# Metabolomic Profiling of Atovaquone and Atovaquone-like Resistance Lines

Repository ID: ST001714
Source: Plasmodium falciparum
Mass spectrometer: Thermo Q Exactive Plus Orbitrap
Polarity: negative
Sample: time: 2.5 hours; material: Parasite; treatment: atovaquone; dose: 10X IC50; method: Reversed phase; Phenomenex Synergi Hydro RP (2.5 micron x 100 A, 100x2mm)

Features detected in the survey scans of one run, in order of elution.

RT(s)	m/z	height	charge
127	96.970	5.0e5	-
127	202.987	8.7e4	-
127	500.236	3.6e5	1
127	156.103	2.8e5	-
127	148.061	2.8e5	-
127	169.048	2.7e5	1
127	191.073	1.6e5	-
128	299.006	4.5e5	1
128	341.183	2.8e5	1
128	141.092	2.6e5	-
128	178.973	1.9e5	-
128	288.182	1.5e5	1
128	135.045	1.1e5	-
128	381.009	1.0e5	1
131	201.025	1.6e5	1
131	166.051	1.4e5	1
134	409.099	5.4e5	-
134	236.971	1.7e5	1
134	218.006	1.6e5	-
135	159.939	2.0e5	-
136	198.932	1.9e5	-
139	308.125	2.4e5	1
143	294.094	2.7e5	-
143	188.046	2.2e5	-
143	288.077	5.1e5	1
143	270.005	4.1e5	1
143	228.064	3.0e5	1
143	118.927	2.2e5	-
143	250.046	1.9e5	-
143	198.075	1.9e5	-
143	131.084	1.6e5	-
143	310.151	1.1e5	1
143	434.136	1.0e5	1
144	365.167	2.5e5	1
144	436.240	2.3e5	1
144	313.153	1.5e5	-
145	188.046	2.2e5	-
145	430.223	1.3e5	1
145	576.283	1.0e5	1
145	505.209	8.6e4	1
145	261.182	3.1e5	1
145	359.150	2.1e5	1
145	299.138	1.6e5	1
145	374.115	1.1e5	-
148	231.135	1.8e5	1
148	373.209	1.7e5	1
148	370.080	1.2e5	1
149	415.124	2.2e5	-
151	333.049	1.9e5	1
154	281.137	1.2e5	-
154	303.119	9.8e4	-
155	436.240	1.9e5	1
155	299.138	1.4e5	1
156	359.150	2.4e5	1
156	303.041	1.7e5	-
156	430.223	1.5e5	1
156	356.144	1.1e5	-
156	576.283	9.3e4	1
156	261.182	6.5e5	1
156	131.084	2.3e5	1
156	434.136	1.3e5	1
156	192.105	9.1e4	-
157	222.135	2.7e5	1
157	363.062	1.3e5	-
157	310.151	9.7e4	-
157	486.220	1.5e5	1
157	487.252	1.4e5	1
157	480.203	1.3e5	1
157	396.189	1.1e5	1
158	349.117	1.0e5	1
158	100.934	2.6e5	-
158	182.073	9.7e4	-
160	276.054	6.5e5	1
160	319.984	2.3e5	1
160	278.043	2.0e5	1
160	300.025	1.2e5	-
160	399.096	1.1e5	1
160	409.129	1.1e5	-
160	163.040	1.1e5	-
160	536.199	9.3e4	1
160	238.025	1.1e5	-
160	272.114	1.1e5	-
161	415.146	9.2e4	-
162	118.927	2.6e5	-
162	338.056	1.7e5	1
162	344.073	1.3e5	1
163	217.083	3.4e5	-
165	215.140	1.3e5	-
166	233.078	5.2e5	1
166	260.089	3.1e5	1
166	271.055	3.1e5	1
166	288.977	2.1e5	1
166	293.037	1.1e5	-
166	287.020	9.4e4	-
168	135.045	9.1e4	-
170	253.086	5.6e5	1
170	92.025	2.3e5	-
170	347.072	1.7e5	1
170	233.008	1.2e5	-
171	293.052	6.1e5	1
171	293.021	2.7e5	-
171	136.028	1.9e5	1
171	460.180	1.2e5	1
171	271.070	1.1e5	-
171	375.055	9.7e4	1
171	299.037	2.2e5	1
171	274.949	1.9e5	-
173	192.990	9.3e4	-
173	375.024	9.0e4	-
173	246.073	3.9e5	1
174	285.070	1.0e5	-
175	134.047	4.9e5	1
177	301.065	9.6e4	1
180	130.944	4.7e5	-
180	274.918	1.2e5	-
181	96.970	5.6e5	-
181	225.017	2.7e5	1
181	214.988	2.1e5	1
181	305.023	1.5e5	-
183	223.020	5.8e5	1
183	156.991	2.9e5	-
183	198.932	2.3e5	-
183	202.987	1.2e5	-
183	201.026	1.0e5	-
183	178.973	1.9e5	-
183	381.009	9.6e4	-
183	247.093	9.3e4	-
184	127.001	2.1e5	-
185	299.006	4.3e5	-
186	169.048	2.2e5	-
186	236.971	1.9e5	1
186	232.975	4.6e5	1
186	375.152	9.7e4	-
188	260.089	9.3e4	-
189	203.973	1.3e5	-
190	263.994	3.9e5	1
190	141.092	2.5e5	-
190	218.006	2.1e5	1
191	216.854	1.7e5	-
191	395.191	1.4e5	-
191	135.045	1.1e5	-
191	156.945	1.0e5	-
192	211.010	5.1e5	1
192	207.968	4.0e5	1
192	291.989	3.6e5	1
192	412.220	3.5e5	1
192	156.103	2.9e5	-
192	201.124	2.8e5	1
192	201.957	2.3e5	1
192	181.010	2.0e5	-
192	325.102	1.9e5	1
192	300.120	1.8e5	1
192	191.073	1.3e5	-
192	326.017	1.2e5	-
192	226.145	1.0e5	1
193	250.031	3.0e5	1
194	244.014	4.3e5	1
194	266.005	1.5e5	-
194	261.987	8.6e4	-
194	168.028	5.6e5	1
194	159.939	3.5e5	-
194	285.964	3.2e5	1
195	146.027	1.4e5	-
195	233.078	1.3e5	-
196	343.024	1.5e5	-
196	353.028	1.2e5	1
196	412.134	5.0e5	1
197	337.063	6.0e5	1
197	331.046	5.9e5	1
197	114.934	4.7e5	-
197	129.039	3.2e5	-
197	347.018	1.7e5	-
197	500.081	1.6e5	1
197	515.045	1.5e5	1
197	146.078	1.3e5	-
197	216.962	1.0e5	-
197	478.099	3.9e5	-
197	100.934	3.6e5	-
197	484.116	2.4e5	1
197	349.019	1.6e5	1
197	161.936	1.1e5	-
198	146.027	5.3e5	-
198	493.064	2.2e5	-
199	331.055	2.7e5	1
199	146.095	1.2e5	-
199	246.971	3.4e5	1
199	146.082	2.2e5	-
199	146.008	1.5e5	-
199	133.014	1.4e5	-
200	146.077	2.5e5	-
200	243.976	1.8e5	-
200	146.019	1.6e5	-
200	227.961	1.6e5	-
200	202.981	1.3e5	-
200	129.019	1.2e5	-
200	244.023	6.0e5	1
200	146.078	4.0e5	-
200	146.013	2.3e5	-
200	184.971	2.2e5	-
200	146.296	1.9e5	-
200	128.029	1.1e5	-
200	479.103	9.1e4	-
201	146.067	4.0e5	-
201	121.030	4.3e5	-
201	146.014	3.1e5	-
201	734.259	2.0e5	-
201	146.010	1.7e5	-
202	146.061	4.7e5	-
202	145.795	3.7e5	-
202	146.298	1.9e5	-
202	146.022	1.7e5	-
202	99.926	8.6e4	-
203	146.071	2.4e5	-
203	149.053	1.7e5	-
204	587.205	1.7e5	-
204	129.019	1.3e5	-
204	660.732	1.2e5	-
204	129.039	5.6e5	-
204	401.169	8.9e4	-
205	295.103	1.6e5	-
205	376.136	1.4e5	-
205	229.048	1.2e5	-
206	254.116	3.2e5	-
206	215.960	1.4e5	-
207	146.068	4.9e5	-
207	230.080	4.5e5	-
207	146.024	4.4e5	-
207	481.155	4.4e5	1
207	185.093	3.8e5	1
207	146.072	2.1e5	-
207	429.047	2.0e5	-
207	145.997	1.9e5	-
207	561.136	1.8e5	1
207	146.078	2.3e5	-
207	146.212	1.2e5	-
208	146.069	4.0e5	-
208	146.029	3.7e5	-
208	118.927	2.6e5	-
208	384.141	1.9e5	1
208	459.173	1.5e5	-
208	146.298	1.1e5	-
208	145.996	9.9e4	-
208	146.073	9.8e4	-
208	329.008	4.7e5	1
208	237.088	2.7e5	-
208	327.060	1.2e5	-
209	146.064	3.0e5	1
209	100.934	2.8e5	-
209	146.077	2.3e5	-
209	146.082	1.5e5	-
209	146.033	3.7e5	-
210	420.100	1.0e5	-
211	274.104	2.2e5	-
211	146.015	1.2e5	-
211	567.153	1.3e5	-
211	216.962	9.3e4	-
212	118.927	2.7e5	-
212	213.053	1.8e5	-
213	314.136	1.3e5	-
213	258.978	1.2e5	-
214	203.067	9.7e4	-
214	146.068	9.1e4	-
215	261.987	9.7e4	-
215	285.964	3.9e5	1
215	217.083	1.8e5	-
215	266.005	1.6e5	-
215	353.028	1.6e5	1
215	146.064	1.5e5	-
215	311.086	1.4e5	1
215	204.004	1.1e5	-
215	259.986	9.4e4	-
215	161.936	9.3e4	-
217	244.014	5.2e5	1
217	326.017	1.3e5	1
219	250.031	3.1e5	1
219	237.091	2.0e5	-
219	551.208	9.3e4	1
221	404.155	4.5e5	1
221	482.098	1.3e5	1
223	289.115	2.9e5	1
226	269.112	1.0e5	1
228	373.209	1.7e5	1
229	242.080	8.7e4	-
230	296.136	2.2e5	1
233	156.991	1.8e5	1
233	201.026	9.2e4	-
236	218.006	2.3e5	-
236	127.001	2.3e5	-
236	169.048	2.2e5	-
236	216.854	1.9e5	-
236	140.012	1.5e5	-
236	203.973	1.5e5	-
239	219.077	2.2e5	-
240	305.023	1.3e5	1
241	223.020	5.5e5	1
241	234.976	5.4e5	1
241	232.975	4.8e5	1
241	299.006	4.5e5	1
241	276.084	2.4e5	-
241	178.973	1.9e5	-
241	202.987	1.5e5	-
242	198.932	2.2e5	-
242	274.918	1.3e5	-
243	250.093	1.4e5	-
246	341.147	5.8e5	1
251	431.178	1.5e5	1
252	236.015	3.1e5	1
252	219.044	1.8e5	-
253	229.998	4.8e5	-
253	312.001	1.3e5	-
254	301.065	1.0e5	1
255	132.014	1.5e5	-
256	309.032	2.7e5	-
256	132.015	1.9e5	-
256	132.020	1.8e5	-
256	132.040	1.4e5	-
256	303.015	1.3e5	-
256	116.921	8.9e4	-
257	271.948	5.5e5	1
257	132.016	1.7e5	-
257	447.080	1.3e5	-
257	363.036	1.3e5	-
257	303.024	1.1e5	-
257	245.971	1.0e5	-
257	314.042	9.4e4	-
257	125.965	1.1e5	-
258	442.069	2.9e5	-
258	472.998	1.0e5	1
258	458.034	1.0e5	1
258	441.063	1.2e5	-
258	270.078	1.2e5	-
258	320.987	8.6e4	-
259	114.020	6.6e5	1
259	119.017	1.6e5	-
259	322.990	1.2e5	-
260	265.068	4.2e5	1
260	436.052	2.9e5	1
260	133.027	1.8e5	-
260	304.984	1.7e5	1
260	254.116	1.7e5	1
261	317.979	4.8e5	-
261	143.976	4.5e5	-
261	136.037	2.5e5	-
261	230.007	2.3e5	-
261	236.966	1.4e5	-
261	92.047	1.2e5	-
261	232.955	1.1e5	1
261	161.936	9.4e4	-
261	318.987	8.8e4	-
262	132.045	1.9e5	-
262	132.042	1.3e5	-
264	251.989	1.9e5	-
264	132.015	1.6e5	-
264	324.997	1.4e5	-
266	247.971	9.1e4	-
267	322.089	2.3e5	1
270	393.109	3.0e5	-
270	344.071	2.2e5	1
272	288.977	2.8e5	1
272	89.024	2.1e5	-
272	287.020	1.6e5	1
272	154.015	1.2e5	-
273	379.111	1.0e5	-
273	127.051	1.0e5	-
274	310.959	9.4e4	-
276	293.037	1.4e5	-
281	231.099	3.2e5	1
284	345.997	1.1e5	-
284	247.076	1.1e5	1
286	228.063	2.8e5	1
286	268.055	2.2e5	1
286	366.215	9.0e4	-
294	169.048	2.4e5	-
295	223.020	6.2e5	-
295	181.010	1.8e5	-
295	216.854	1.8e5	-
296	88.048	4.0e5	-
296	156.945	1.1e5	-
299	198.932	2.5e5	-
300	218.140	5.6e5	-
300	225.049	2.0e5	1
300	384.099	1.3e5	-
303	360.116	1.9e5	1
304	185.057	3.5e5	1
307	183.005	1.0e5	-
317	128.035	1.6e5	-
317	333.003	1.1e5	-
318	255.060	3.9e5	-
318	198.041	1.1e5	-
322	260.089	4.5e5	1
328	305.023	1.4e5	-
328	381.009	9.9e4	-
328	299.006	5.0e5	-
330	250.981	9.2e4	-
332	569.103	2.4e5	1
333	487.100	1.6e5	1
337	312.081	1.4e5	1
338	291.103	8.8e4	1
340	251.071	1.2e5	1
343	201.026	4.1e5	1
